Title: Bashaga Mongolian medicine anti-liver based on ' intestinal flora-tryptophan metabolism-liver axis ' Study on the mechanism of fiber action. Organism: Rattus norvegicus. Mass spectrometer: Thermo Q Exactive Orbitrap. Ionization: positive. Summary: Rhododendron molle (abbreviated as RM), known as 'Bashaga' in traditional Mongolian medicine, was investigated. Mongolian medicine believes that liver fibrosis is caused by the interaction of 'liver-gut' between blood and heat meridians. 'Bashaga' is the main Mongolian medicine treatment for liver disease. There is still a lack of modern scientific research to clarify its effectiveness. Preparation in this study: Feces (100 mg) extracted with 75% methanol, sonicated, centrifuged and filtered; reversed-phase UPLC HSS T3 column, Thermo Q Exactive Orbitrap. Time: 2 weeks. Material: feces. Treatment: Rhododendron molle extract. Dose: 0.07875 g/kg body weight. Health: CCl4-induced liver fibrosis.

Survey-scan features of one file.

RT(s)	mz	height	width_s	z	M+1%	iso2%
257	461.2888	4.5e5	39	-	-	-
257	465.3209	4.3e5	24	-	-	-
257	443.2406	3.3e5	15	-	-	-
257	272.1503	3.0e5	15	-	-	-
257	191.1066	2.1e5	20	-	-	-
260	275.2005	1.9e6	20	1	15	-
260	357.3109	1.5e6	9	-	-	-
260	269.1171	1.2e6	6	-	-	-
260	401.2684	8.2e5	11	-	-	-
260	414.3214	6.0e5	9	-	-	-
260	153.9934	2.6e5	35	-	-	-
260	348.2252	2.0e5	11	-	-	-
262	182.1177	2.0e6	6	-	-	-
262	164.1071	1.2e6	6	-	-	-
262	110.5222	8.5e5	35	-	-	-
262	246.2427	6.9e5	9	-	-	-
262	417.2630	6.7e5	24	-	-	-
262	457.2564	4.7e5	9	-	-	-
262	399.2528	4.5e5	15	-	-	-
262	115.0159	2.7e5	17	-	-	-
262	180.9898	2.3e5	17	-	-	-
262	199.9756	2.2e5	15	-	-	-
264	287.2692	2.0e6	7	-	-	-
264	302.2689	6.2e5	9	-	-	-
264	149.0962	5.5e5	15	-	-	-
264	301.1622	5.1e5	9	-	-	-
264	361.2374	4.4e5	28	-	-	-
264	359.2215	4.1e5	47	-	-	-
264	359.2693	3.1e5	11	-	-	-
264	329.2106	2.6e5	17	-	-	-
264	113.0170	2.6e5	13	-	-	-
264	233.1174	2.4e5	17	-	-	-
264	153.0110	2.2e5	11	-	-	-
264	454.3395	2.0e5	17	-	-	-
264	343.2267	1.7e5	15	-	-	-
266	355.2467	2.0e6	9	-	-	-
266	333.2633	1.0e6	6	-	-	-
266	315.2530	9.7e5	9	-	-	-
266	214.2530	8.4e5	11	-	-	-
266	472.3488	8.4e5	11	-	-	-
266	130.0653	6.8e5	9	-	-	-
266	245.1535	6.4e5	17	-	-	-
266	421.2585	5.7e5	11	-	-	-
266	429.3687	5.6e5	9	-	-	-
266	447.2402	4.1e5	13	-	-	-
266	201.9928	3.7e5	56	-	-	-
266	123.0491	2.4e5	11	-	-	-
266	425.3391	1.8e5	13	-	-	-
266	471.2747	1.6e5	22	-	-	-
268	298.2741	9.1e5	7	-	-	-
268	405.3150	7.6e5	11	-	-	-
268	611.3433	6.8e5	15	-	-	-
268	384.3946	6.2e5	13	-	-	-
268	475.3049	5.3e5	60	-	-	-
268	383.2943	4.5e5	30	-	-	-
268	371.2431	2.9e5	9	-	-	-
268	155.1067	2.2e5	37	-	-	-
268	337.2006	1.6e5	19	-	-	-
270	379.2470	3.8e5	28	-	-	-
273	353.2306	1.3e6	15	-	-	-
273	347.3057	1.2e6	11	-	-	-
273	111.5223	3.9e5	80	-	-	-
273	435.2888	3.0e5	28	-	-	-
273	278.2196	2.0e5	17	-	-	-
275	331.2265	1.6e6	13	1	23	-
275	253.0971	1.0e6	9	-	-	-
275	447.2718	9.0e5	13	-	-	-
275	433.3315	4.6e5	30	-	-	-
275	419.2418	4.2e5	65	-	-	-
275	439.2846	3.7e5	84	-	-	-
275	179.0703	3.4e5	17	-	-	-
275	229.1435	3.2e5	13	-	-	-
275	211.1329	2.5e5	22	-	-	-
277	351.2528	2.3e6	9	-	-	-
277	319.2419	2.3e6	13	-	-	-
277	345.2787	2.3e6	6	-	-	-
277	491.3354	2.1e6	9	1	24	-
277	377.1962	2.1e6	9	-	-	-
277	277.6756	1.9e6	11	2	49	-
277	294.6507	1.9e6	11	2	35	-
277	161.1326	1.8e6	11	-	-	-
277	147.1169	1.6e6	11	-	-	-
277	243.1015	1.6e6	9	-	-	-
277	246.1213	1.5e6	9	2	29	-
277	173.1326	1.5e6	11	-	-	-
277	274.1562	1.4e6	11	-	-	-
277	550.2455	1.3e6	11	-	-	-
277	145.1013	1.2e6	13	-	-	-
277	501.3197	1.2e6	15	1	34	-
277	273.1370	1.2e6	9	-	-	-
277	247.1692	1.2e6	11	-	-	-
277	327.2683	1.1e6	11	-	-	-
277	255.2106	1.1e6	11	-	-	-
277	247.1406	1.0e6	9	-	-	-
277	453.2998	1.0e6	22	1	23	-
277	325.1995	1.0e6	11	-	-	-
277	289.2162	9.9e5	11	-	-	-
277	234.6133	9.9e5	6	-	-	-
277	265.1506	9.7e5	13	-	-	-
277	267.1955	9.5e5	13	-	-	-
277	243.6186	9.3e5	6	-	-	-
277	207.1380	8.8e5	11	-	-	-
277	175.1482	8.6e5	28	-	-	-
277	273.1849	8.5e5	11	-	-	-
277	213.1637	8.4e5	11	-	-	-
277	534.2741	8.2e5	13	-	-	-
277	445.2564	7.9e5	13	-	-	-
277	504.2406	7.7e5	15	-	-	-
277	241.1949	7.7e5	6	-	-	-
277	199.1482	7.7e5	11	-	-	-
277	395.2408	6.9e5	32	-	-	-
277	519.3319	6.8e5	11	-	-	-
277	227.1795	6.8e5	9	-	-	-
277	287.2005	6.4e5	32	-	-	-
277	181.1223	6.2e5	11	-	-	-
277	325.2520	6.0e5	9	-	-	-
277	439.3564	5.7e5	19	-	-	-
277	185.1326	5.7e5	13	-	-	-
277	457.2951	5.5e5	71	-	-	-
277	517.3143	5.4e5	15	-	-	-
277	295.6484	5.4e5	9	-	-	-
277	267.1590	5.3e5	9	-	-	-
277	191.1432	5.2e5	32	-	-	-
277	301.2162	5.1e5	60	-	-	-
277	299.2005	5.0e5	15	-	-	-
277	429.2612	4.8e5	15	-	-	-
277	485.2889	4.7e5	39	-	-	-
277	389.1945	4.6e5	13	-	-	-
277	123.0442	4.6e5	19	-	-	-
277	109.1016	4.5e5	39	-	-	-
277	165.1275	4.5e5	15	-	-	-
277	177.1275	4.2e5	15	-	-	-
277	105.0704	4.1e5	13	-	-	-
277	171.1168	4.0e5	13	-	-	-
277	231.1381	4.0e5	9	-	-	-
277	393.2255	4.0e5	43	-	-	-
277	273.2211	3.9e5	13	-	-	-
277	259.1692	3.8e5	15	-	-	-
277	229.1587	3.7e5	15	-	-	-
277	157.1013	3.6e5	22	-	-	-
277	143.0856	3.4e5	26	-	-	-
277	149.9529	3.3e5	52	-	-	-
277	477.2832	3.3e5	32	-	-	-
277	498.3255	3.2e5	13	-	-	-
277	549.3402	3.2e5	22	-	-	-
277	205.1225	3.0e5	28	-	-	-
277	561.3397	2.9e5	67	-	-	-
277	297.2215	2.7e5	13	-	-	-
277	251.1641	2.6e5	30	-	-	-
277	107.0860	2.6e5	32	-	-	-
277	133.0649	2.6e5	17	-	-	-
279	489.3208	2.4e6	22	1	28	-
279	413.3039	2.0e6	69	-	-	-
279	443.3155	2.0e6	15	1	45	-
279	429.1178	1.5e6	11	-	-	-
279	425.3049	1.5e6	15	1	27	-
279	299.1275	9.7e5	11	-	-	-
279	359.1492	8.3e5	9	-	-	-
279	461.3257	8.2e5	19	-	-	-
279	315.2320	8.1e5	22	-	-	-
279	306.1778	7.9e5	11	-	-	-
279	410.4103	7.8e5	11	-	-	-
279	311.2367	7.6e5	9	-	-	-
279	264.1317	7.5e5	9	-	-	-
279	277.1434	6.5e5	13	-	-	-
279	233.1537	6.4e5	13	-	-	-
279	257.2262	5.7e5	11	-	-	-
279	242.2478	5.7e5	9	-	-	-
279	427.3536	5.4e5	9	-	-	-
279	238.1352	4.2e5	15	-	-	-
279	407.2942	4.2e5	22	-	-	-
279	261.1849	3.7e5	19	-	-	-
279	417.2255	3.5e5	30	-	-	-
279	179.1432	3.1e5	17	-	-	-
279	518.2957	3.1e5	11	-	-	-
279	203.1796	3.0e5	30	-	-	-
279	416.3241	2.9e5	22	-	-	-
279	253.1951	2.7e5	24	-	-	-
279	325.6777	2.7e5	19	-	-	-
279	459.2728	2.4e5	54	-	-	-
279	207.1745	2.3e5	15	-	-	-
279	149.0599	2.2e5	37	-	-	-
281	285.2900	2.3e6	9	1	20	-
281	403.3532	2.2e6	9	-	-	-
281	487.3050	1.5e6	19	1	32	-
281	503.3365	1.5e6	11	1	34	-
281	485.3259	1.4e6	11	1	48	-
281	114.0917	1.3e6	82	-	-	-
281	230.2479	1.2e6	9	-	-	-
281	499.3397	1.2e6	15	-	-	-
281	421.3085	1.1e6	22	-	-	-
281	467.3156	1.0e6	17	-	-	-
281	427.2669	8.9e5	13	-	-	-
281	365.2320	8.7e5	13	-	-	-
281	547.3606	7.8e5	56	1	39	-
281	393.3153	7.2e5	15	-	-	-
281	143.0704	6.1e5	11	-	-	-
281	256.1456	4.9e5	17	-	-	-
281	277.1798	4.1e5	19	-	-	-
281	377.2314	3.4e5	50	-	-	-
